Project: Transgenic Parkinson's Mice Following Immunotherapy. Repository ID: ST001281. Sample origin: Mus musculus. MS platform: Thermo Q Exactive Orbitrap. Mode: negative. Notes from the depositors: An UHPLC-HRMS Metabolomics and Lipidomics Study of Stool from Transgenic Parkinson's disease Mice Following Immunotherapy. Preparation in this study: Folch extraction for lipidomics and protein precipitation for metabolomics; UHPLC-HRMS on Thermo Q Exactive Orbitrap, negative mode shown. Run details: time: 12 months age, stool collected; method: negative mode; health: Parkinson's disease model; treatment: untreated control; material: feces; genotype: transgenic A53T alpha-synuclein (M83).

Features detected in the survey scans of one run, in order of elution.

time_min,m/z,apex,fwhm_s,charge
8.12,671.839,1.9e4,8,-
8.12,248.936,1.8e4,26,-
8.12,1078.789,1.6e4,11,-
8.12,654.890,1.5e4,49,-
8.12,715.848,1.3e4,20,-
8.13,535.865,1.7e4,12,-
8.13,713.204,1.5e4,33,-
8.13,668.442,1.4e4,4,-
8.13,639.128,1.4e4,7,-
8.13,877.839,1.3e4,19,-
8.14,461.871,5.8e4,95,-
8.14,248.924,4.5e4,3,-
8.14,520.801,3.7e4,6,-
8.14,385.012,2.7e4,3,-
8.14,248.982,2.2e4,43,-
8.14,687.543,2.2e4,5,-
8.14,248.932,1.6e4,4,-
8.14,720.137,1.3e4,12,-
8.14,597.848,2.4e4,16,-
8.14,620.836,2.2e4,17,-
8.14,521.031,2.0e4,3,-
8.14,384.873,1.8e4,10,-
8.14,416.873,1.5e4,44,-
8.14,300.068,1.3e4,8,-
8.15,228.906,6.5e4,29,-
8.15,364.881,2.4e4,16,-
8.15,614.538,1.5e4,5,-
8.15,636.502,1.5e4,6,-
8.15,725.875,1.4e4,20,-
8.16,248.990,1.6e4,4,-
8.16,384.991,1.4e4,4,-
8.16,682.525,2.2e4,7,-
8.16,867.562,1.6e4,3,-
8.16,1608.711,1.4e4,3,-
8.16,371.886,1.4e4,7,-
8.16,730.818,1.3e4,10,-
8.17,722.515,6.0e4,6,-
8.17,1337.765,1.5e4,5,-
8.17,567.513,1.5e4,3,-
8.18,212.922,1.8e4,30,-
8.18,635.499,3.2e4,7,-
8.18,893.577,2.9e4,7,1
8.18,1093.243,2.0e4,5,1
8.18,248.986,1.7e4,7,-
8.18,384.826,1.6e4,9,-
8.19,723.519,2.8e4,6,-
8.19,705.510,2.5e4,6,-
8.19,520.847,1.5e4,6,-
8.19,226.994,1.3e4,25,-
8.20,385.019,1.7e4,5,-
8.21,748.530,3.2e4,6,1
8.21,731.525,2.8e4,6,-
8.21,258.901,1.4e4,5,-
8.22,818.797,1.3e4,17,-
8.23,824.628,2.3e4,9,1
8.23,384.857,2.1e4,6,-
8.23,732.527,1.3e4,5,-
8.24,236.909,1.3e4,26,-
8.25,385.013,1.9e4,4,-
8.26,713.559,6.4e4,6,1
8.26,249.013,1.6e4,5,-
8.26,599.819,1.5e4,8,-
8.26,393.883,1.3e4,17,-
8.26,651.146,1.3e4,11,-
8.27,805.817,1.7e4,7,-
8.28,671.840,1.9e4,5,-
8.28,678.832,1.6e4,5,-
8.28,614.899,1.4e4,17,-
8.29,702.546,6.5e4,6,1
8.29,734.792,5.0e4,5,1
8.29,385.000,1.8e4,7,-
8.29,672.836,1.7e4,7,-
8.29,810.810,4.4e4,5,-
8.29,812.809,2.3e4,5,-
8.29,594.861,1.3e4,3,-
8.30,732.794,5.9e4,5,-
8.31,611.097,1.5e4,17,-
8.32,728.561,2.9e4,7,1
8.32,569.048,1.7e4,16,-
8.32,659.073,1.5e4,20,-
8.32,586.904,1.4e4,13,-
8.33,778.561,1.5e4,7,-
8.33,533.090,1.5e4,12,-
8.34,248.974,6.6e4,9,-
8.35,249.016,1.3e4,6,-
8.36,248.921,2.2e4,4,-
8.36,248.994,2.1e4,7,-
8.36,787.551,1.5e4,7,-
8.37,804.578,4.5e4,7,1
8.37,669.063,1.5e4,11,-
8.38,636.044,1.3e4,20,-
8.38,655.533,1.3e4,5,-
8.40,736.575,2.2e4,8,-
8.40,854.593,1.5e4,6,1
8.40,226.994,1.4e4,8,-
8.40,614.898,1.3e4,3,-
8.40,384.991,1.3e4,5,-
8.41,830.593,3.5e4,16,-
8.42,248.974,6.1e4,3,-
8.42,249.006,2.7e4,6,-
